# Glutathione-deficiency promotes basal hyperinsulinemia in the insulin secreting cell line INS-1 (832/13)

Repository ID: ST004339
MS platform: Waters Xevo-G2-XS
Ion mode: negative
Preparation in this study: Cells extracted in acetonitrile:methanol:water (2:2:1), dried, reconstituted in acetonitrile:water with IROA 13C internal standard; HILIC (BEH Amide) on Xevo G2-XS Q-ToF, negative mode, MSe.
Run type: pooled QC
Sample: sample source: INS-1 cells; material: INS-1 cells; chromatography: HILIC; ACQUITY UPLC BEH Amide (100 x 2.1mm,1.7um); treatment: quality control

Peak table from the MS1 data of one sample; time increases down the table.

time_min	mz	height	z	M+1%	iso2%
0.55	367.358	8.6e4	1	23	-
0.55	256.525	6.8e4	-	-	-
0.55	802.539	5.0e4	1	48	-
0.55	561.484	3.4e4	-	-	-
0.55	816.553	2.8e4	1	52	23
0.55	302.221	2.6e4	-	-	-
0.55	206.026	2.4e4	-	-	-
0.55	277.182	2.0e4	-	-	-
0.55	800.528	1.9e4	-	-	-
0.55	729.533	1.8e4	-	-	-
0.55	815.549	1.2e4	-	-	-
0.55	563.503	1.1e4	-	-	-
0.55	533.454	9.6e3	-	-	-
0.55	551.540	9.2e3	-	-	-
0.55	181.024	8.7e3	-	-	-
0.55	246.007	8.3e3	-	-	-
0.55	709.562	7.3e3	-	-	-
0.55	557.332	6.7e3	-	-	-
0.55	411.232	6.1e3	-	-	-
0.55	422.227	5.7e3	-	-	-
0.55	623.558	5.7e3	-	-	-
0.55	579.494	5.5e3	-	-	-
0.55	167.106	6.3e4	1	10	-
0.55	625.421	5.1e4	1	41	14
0.55	661.387	4.1e4	1	32	-
0.55	289.085	3.9e4	-	-	-
0.55	241.216	3.8e4	1	17	-
0.55	481.299	3.8e4	1	32	-
0.55	319.226	3.0e4	-	-	-
0.55	251.094	2.1e4	-	-	-
0.55	701.501	1.8e4	-	-	-
0.55	276.171	1.6e4	-	-	-
0.55	806.569	1.5e4	-	-	-
0.55	669.375	1.4e4	1	56	-
0.55	453.357	1.3e4	-	-	-
0.55	258.240	1.3e4	-	-	-
0.55	307.263	1.2e4	-	-	-
0.55	509.485	1.0e4	-	-	-
0.55	491.255	8.9e3	-	-	-
0.55	513.302	8.0e3	-	-	-
0.55	425.255	7.6e3	-	-	-
0.55	282.075	7.6e3	-	-	-
0.55	393.262	7.2e3	-	-	-
0.55	635.555	7.0e3	-	-	-
0.55	267.231	6.6e3	-	-	-
0.56	325.312	8.0e4	1	26	-
0.56	337.193	7.9e4	-	-	-
0.56	279.231	2.7e4	-	-	-
0.56	237.090	2.6e4	-	-	-
0.56	733.446	2.5e4	-	-	-
0.56	483.311	2.2e4	-	-	-
0.56	338.187	2.1e4	-	-	-
0.56	501.317	1.8e4	-	-	-
0.56	124.989	1.7e4	-	-	-
0.56	747.457	1.7e4	-	-	-
0.56	778.543	1.4e4	1	63	-
0.56	647.368	1.3e4	-	-	-
0.56	780.556	1.2e4	-	-	-
0.56	667.526	1.2e4	-	-	-
0.56	565.515	9.3e3	-	-	-
0.56	385.260	8.9e3	-	-	-
0.56	133.996	8.3e3	-	-	-
0.56	441.246	7.6e3	-	-	-
0.56	401.233	7.2e3	-	-	-
0.56	789.524	6.8e3	-	-	-
0.56	345.280	6.0e3	-	-	-
0.56	381.370	7.1e4	1	32	-
0.56	165.040	6.9e4	-	-	-
0.56	435.243	3.2e4	-	-	-
0.56	335.152	2.8e4	-	-	-
0.56	154.063	2.8e4	-	-	-
0.56	373.045	2.0e4	-	-	-
0.56	300.085	1.9e4	-	-	-
0.56	253.217	1.5e4	-	-	-
0.56	479.442	1.5e4	-	-	-
0.56	395.388	1.3e4	-	-	-
0.56	459.320	1.2e4	-	-	-
0.56	467.441	8.7e3	-	-	-
0.56	223.133	8.3e3	-	-	-
0.56	559.342	7.7e3	-	-	-
0.56	407.182	7.3e3	-	-	-
0.56	523.480	7.2e3	-	-	-
0.56	752.523	5.9e3	-	-	-
0.57	597.392	8.3e4	1	33	-
0.57	151.111	7.4e4	-	-	-
0.57	457.247	4.5e4	1	33	-
0.57	269.128	4.0e4	-	-	-
0.57	327.291	3.4e4	-	-	-
0.57	251.201	2.6e4	-	-	-
0.57	213.184	2.1e4	-	-	-
0.57	837.540	1.5e4	-	-	-
0.57	439.242	1.4e4	-	-	-
0.57	687.368	1.4e4	-	-	-
0.57	437.243	1.3e4	-	-	-
0.57	193.086	1.2e4	-	-	-
0.57	453.217	1.2e4	-	-	-
0.57	272.093	7.1e3	-	-	-
0.57	471.229	6.7e3	-	-	-
0.57	593.164	6.4e3	-	-	-
0.57	723.575	5.4e3	-	-	-
0.57	375.044	5.4e3	-	-	-
0.57	233.047	6.4e4	-	-	-
0.57	511.355	4.5e4	1	32	-
0.57	144.045	4.1e4	1	11	-
0.57	811.524	3.6e4	1	49	-
0.57	467.211	2.7e4	1	32	-
0.57	705.408	1.9e4	-	-	-
0.57	136.014	1.6e4	-	-	-
0.57	105.016	1.6e4	-	-	-
0.57	299.025	1.6e4	-	-	-
0.57	725.378	1.3e4	-	-	-
0.57	809.511	1.1e4	1	55	-
0.57	317.248	1.1e4	-	-	-
0.57	565.309	1.0e4	-	-	-
0.57	329.156	9.7e3	-	-	-
0.57	551.466	8.1e3	-	-	-
0.58	429.079	5.3e4	-	-	-
0.58	339.327	5.2e4	1	28	-
0.58	138.018	4.9e4	-	-	-
0.58	797.511	1.8e4	1	46	-
0.58	437.399	1.6e4	1	33	-
0.58	639.308	1.6e4	-	-	-
0.58	353.343	1.2e4	-	-	-
0.58	681.529	8.8e3	1	51	-
0.58	569.358	7.4e3	-	-	-
0.58	691.393	7.3e3	-	-	-
0.58	537.486	7.3e3	-	-	-
0.58	928.601	7.2e3	-	-	-
0.58	741.542	6.6e3	-	-	-
0.58	550.484	5.9e3	-	-	-
0.58	926.597	5.6e3	-	-	-
0.58	135.043	2.9e4	-	-	-
0.58	653.303	2.9e4	1	32	-
0.58	119.975	2.3e4	-	-	-
0.58	409.270	2.1e4	-	-	-
0.58	196.025	1.9e4	-	-	-
0.58	218.097	1.7e4	-	-	-
0.58	423.262	1.5e4	1	33	-
0.58	777.463	1.2e4	-	-	-
0.58	367.144	1.1e4	-	-	-
0.58	783.494	1.0e4	-	-	-
0.58	425.399	6.6e3	-	-	-
0.58	455.241	6.3e3	-	-	-
0.59	419.299	5.7e4	1	23	-
0.59	313.149	5.7e4	1	16	8
0.59	493.227	2.9e4	1	34	-
0.59	235.143	2.3e4	-	-	-
0.59	154.946	2.1e4	-	-	-
0.59	685.359	1.1e4	1	42	-
0.59	593.502	9.7e3	-	-	-
0.59	481.424	9.6e3	-	-	-
0.59	501.133	9.5e3	-	-	-
0.59	389.341	8.5e3	-	-	-
0.59	623.307	8.5e3	-	-	-
0.59	611.317	8.5e3	-	-	-
0.59	637.332	7.2e3	-	-	-
0.59	254.905	7.2e3	-	-	-
0.59	507.441	7.2e3	-	-	-
0.59	1049.710	6.9e3	-	-	-
0.59	447.063	6.6e3	-	-	-
0.59	119.015	6.3e3	-	-	-
0.59	549.487	6.2e3	-	-	-
0.60	271.229	5.8e4	-	-	-
0.60	185.154	5.1e4	-	-	-
0.60	369.163	3.4e4	1	26	-
0.60	489.276	2.3e4	-	-	-
0.60	1024.705	2.2e4	1	59	-
0.60	94.978	1.7e4	-	-	-
0.60	395.351	1.5e4	-	-	-
0.60	1022.687	1.4e4	1	66	-
0.60	283.108	1.4e4	-	-	-
0.60	591.478	1.2e4	-	-	-
0.60	749.436	9.4e3	-	-	-
0.60	76.968	8.4e3	-	-	-
0.60	202.052	8.0e3	-	-	-
0.60	495.436	7.7e3	-	-	-
0.60	196.992	7.5e3	-	-	-
0.60	143.049	6.6e3	-	-	-
0.60	515.317	6.3e3	-	-	-
0.60	835.515	6.0e3	-	-	-
0.60	403.269	5.6e3	-	-	-
0.60	491.354	5.5e3	-	-	-
0.60	110.974	8.8e4	-	-	-
0.60	469.306	3.2e4	-	-	-
0.60	998.689	1.9e4	1	62	32
0.60	393.372	1.4e4	-	-	-
0.60	467.408	1.0e4	-	-	-
0.60	405.285	8.3e3	-	-	-
0.61	363.325	2.9e4	1	25	-
0.61	153.980	2.0e4	-	-	-
0.61	499.307	2.0e4	1	30	-
0.61	1066.713	1.8e4	1	62	51
0.61	1064.697	1.4e4	1	73	-
0.61	361.311	1.3e4	-	-	-
0.61	471.328	1.0e4	-	-	-
0.61	95.950	6.7e3	-	-	-
0.61	638.454	6.4e3	-	-	-
0.61	557.326	5.7e3	-	-	-
0.61	333.279	6.2e4	1	19	-
0.61	249.151	5.9e4	1	12	-
0.61	434.235	5.1e4	1	27	-
0.61	359.293	3.5e4	1	24	-
0.61	1042.710	3.4e4	1	56	27
0.61	665.356	2.7e4	1	43	-
0.61	1040.698	2.5e4	1	64	-
0.61	442.297	2.4e4	-	-	-
0.61	464.281	2.4e4	-	-	-
0.61	462.267	2.2e4	-	-	-
0.61	440.282	2.2e4	-	-	-
0.61	335.294	2.1e4	-	-	-
0.61	1038.682	1.8e4	1	64	-
0.61	146.964	1.6e4	-	-	-
0.61	531.302	1.3e4	-	-	-
0.61	1014.686	1.2e4	1	58	-
0.61	529.292	1.1e4	-	-	-
0.61	420.297	1.1e4	-	-	-
0.61	460.342	9.8e3	-	-	-
0.62	337.309	7.9e4	1	19	-
0.62	410.235	6.1e4	1	24	-
0.62	339.326	4.2e4	-	-	-
0.62	371.059	3.8e4	1	18	-
0.62	218.097	2.3e4	-	-	-
0.62	466.300	1.6e4	-	-	-
0.62	541.322	1.5e4	-	-	-
0.62	427.260	1.3e4	-	-	-
0.62	414.265	1.1e4	-	-	-
0.62	438.265	1.0e4	-	-	-
0.62	404.279	9.2e3	-	-	-
0.62	430.295	6.6e3	-	-	-
0.62	303.546	3.8e4	-	-	-
0.62	188.038	3.7e4	-	-	-
0.62	337.169	1.4e4	1	21	-
0.62	439.377	1.2e4	-	-	-
0.62	645.326	1.2e4	1	42	-
0.62	425.359	1.2e4	-	-	-
0.62	319.263	1.0e4	-	-	-
0.62	637.516	7.5e3	-	-	-
0.62	402.266	7.0e3	-	-	-
0.62	681.487	6.9e3	-	-	-
0.62	661.518	6.9e3	-	-	-
0.62	451.379	6.7e3	-	-	-
0.62	255.032	6.4e3	-	-	-
0.62	621.578	6.0e3	-	-	-
0.62	928.497	5.7e3	1	56	-
0.63	609.488	4.6e4	1	37	26
0.63	299.200	4.5e4	1	18	-
0.63	393.228	4.5e4	1	21	-
0.63	295.263	2.8e4	1	22	-
0.63	533.203	2.3e4	-	-	-
0.63	635.497	1.8e4	-	-	-
0.63	299.026	1.4e4	-	-	-
0.63	425.363	1.2e4	-	-	-
0.63	291.232	9.6e3	-	-	-
0.63	371.219	9.3e3	-	-	-
0.63	608.474	8.0e3	-	-	-
0.63	423.345	7.8e3	-	-	-
0.63	381.336	7.7e3	-	-	-
0.63	437.364	7.7e3	-	-	-
0.63	653.316	7.6e3	-	-	-
0.63	615.532	6.8e3	-	-	-
0.63	407.351	6.6e3	-	-	-
0.63	413.214	6.6e3	-	-	-
0.63	613.518	5.7e3	-	-	-
0.63	633.483	4.7e4	1	41	-
0.63	470.207	3.5e4	1	32	-
0.63	631.469	2.0e4	1	42	-
0.63	366.225	1.5e4	1	39	-
0.63	349.233	1.5e4	1	23	-
0.63	677.454	1.1e4	-	-	-
0.63	475.245	8.6e3	-	-	-
0.63	679.471	6.2e3	-	-	-
0.63	654.458	5.8e3	-	-	-
0.64	368.241	3.9e4	-	-	-
0.64	629.452	1.2e4	1	45	-
0.64	904.503	8.8e3	1	60	42
0.64	893.755	6.3e3	-	-	-
0.64	895.772	6.2e3	-	-	-
0.64	585.486	8.9e4	1	34	-
0.64	279.536	8.4e4	-	-	-
0.64	180.033	3.1e4	-	-	-
0.64	891.739	6.2e3	-	-	-
0.65	351.251	3.8e4	1	21	-
0.65	583.468	3.1e4	1	39	-
0.65	950.482	1.3e4	1	56	-
0.65	904.495	1.0e4	1	51	-
0.65	115.074	7.3e3	-	-	-
0.65	952.497	6.9e3	-	-	-
0.65	390.468	6.5e3	-	-	-
0.65	581.454	2.0e4	1	37	-
0.65	347.219	1.2e4	-	-	-
0.65	926.482	6.6e3	1	54	-
0.65	575.499	6.3e3	-	-	-
0.65	1171.755	6.2e3	1	69	-
0.66	228.069	9.6e4	1	11	-
0.66	137.023	7.6e4	1	7	-
0.66	559.468	5.9e4	1	32	-
0.66	93.033	3.6e4	-	-	-
0.66	376.253	2.2e4	1	26	-
0.66	605.453	2.1e4	1	38	-
0.66	263.046	8.6e3	-	-	-
0.66	409.330	8.0e3	-	-	-
0.66	353.305	7.1e3	-	-	-
0.66	557.455	7.3e4	1	29	-
0.66	376.248	1.9e4	-	-	-
0.66	547.469	1.0e4	1	41	-
0.66	222.043	9.1e3	-	-	-
0.67	257.382	9.6e4	-	-	-
0.67	340.206	4.4e4	-	-	-
0.67	386.236	4.4e4	1	22	-
0.67	259.241	4.1e4	-	-	-
0.67	555.436	2.8e4	1	36	-
0.67	253.504	2.7e4	-	-	-
0.67	839.711	9.6e3	-	-	-
0.67	303.044	7.9e3	-	-	-
0.67	375.247	5.7e3	-	-	-
0.67	237.220	5.5e3	-	-	-
0.67	323.219	9.0e4	1	16	-
0.67	337.235	4.4e4	1	17	-
0.67	531.438	4.0e4	1	33	-
0.67	156.994	2.0e4	-	-	-
0.67	811.675	1.8e4	1	49	-
0.67	549.425	1.2e4	-	-	-
0.67	436.296	1.1e4	-	-	-
0.67	461.292	1.0e4	-	-	-
0.67	235.136	9.7e3	-	-	-
0.67	453.392	9.0e3	-	-	-
0.67	174.022	8.2e3	-	-	-
0.67	385.295	7.1e3	-	-	-
0.67	465.304	5.6e3	-	-	-
0.68	187.096	4.2e4	-	-	-
0.68	519.437	1.9e4	-	-	-
0.68	1143.727	1.2e4	1	70	-
0.68	731.600	9.8e3	1	56	-
0.68	384.218	6.5e3	-	-	-
0.68	449.326	6.5e3	-	-	-
0.68	209.080	6.1e3	-	-	-
0.68	360.220	8.3e4	1	18	-
0.68	239.201	3.7e4	-	-	-
0.68	425.363	2.9e4	1	29	-
0.68	348.222	2.7e4	-	-	-
0.68	148.039	2.3e4	-	-	-
0.68	1097.737	2.0e4	1	68	-
0.68	468.216	1.8e4	1	40	-
0.68	439.379	1.3e4	1	29	-
0.68	157.122	1.2e4	-	-	-
0.68	94.979	1.1e4	-	-	-
0.68	1119.725	1.1e4	1	67	-
0.68	1145.742	1.0e4	1	52	-
0.68	1121.740	1.0e4	1	58	-
0.68	529.420	8.7e3	-	-	-
0.68	537.483	8.3e3	-	-	-
0.68	1123.757	7.4e3	1	58	-
0.69	249.032	9.4e4	1	11	-
0.69	866.045	4.8e4	-	-	-
0.69	167.061	3.3e4	-	-	-
0.69	193.089	3.0e4	-	-	-
0.69	182.044	1.8e4	-	-	-
0.69	687.336	1.5e4	1	38	19
0.69	367.285	1.3e4	-	-	-
0.69	887.506	7.8e3	-	-	-
0.69	1073.739	6.2e3	-	-	-
0.69	1096.729	5.9e3	-	-	-
0.69	275.202	5.7e3	-	-	-
0.69	213.185	8.6e4	1	15	-
0.69	334.204	7.9e4	1	16	-
0.69	320.189	4.4e4	-	-	-
0.69	332.174	3.5e4	2	28	-
0.69	397.331	3.1e4	1	27	-
0.69	341.188	2.2e4	-	-	-
0.69	855.520	2.0e4	1	41	-
0.69	663.533	1.5e4	1	44	-
0.69	651.338	1.2e4	1	43	-
0.69	517.078	1.2e4	-	-	-
0.69	1069.718	1.1e4	-	-	-
0.69	893.538	9.6e3	1	56	-
0.69	673.319	8.5e3	-	-	-
0.69	827.492	8.3e3	-	-	-
0.69	333.173	7.4e3	-	-	-
0.69	353.268	7.2e3	-	-	-
0.69	1071.725	6.9e3	-	-	-
0.69	853.508	6.8e3	-	-	-
0.69	325.665	6.4e3	-	-	-
0.69	895.551	6.3e3	-	-	-
0.70	316.085	9.0e4	1	15	-
0.70	796.169	8.8e4	-	-	-
0.70	829.505	6.9e4	1	31	-
0.70	304.140	2.4e4	2	33	-
0.70	306.174	1.6e4	-	-	-
0.70	819.032	1.6e4	-	-	-
0.70	259.034	1.3e4	-	-	-
0.70	828.495	7.1e3	-	-	-
0.70	318.154	6.5e3	-	-	-
0.70	313.165	5.8e3	-	-	-
0.71	792.007	8.8e4	-	-	-
0.71	775.181	8.7e4	-	-	-
0.71	803.496	2.7e4	-	-	-
0.71	537.260	1.5e4	-	-	-
0.71	371.190	7.6e3	-	-	-
0.71	729.471	9.3e4	1	39	-
0.71	743.987	9.2e4	-	-	-
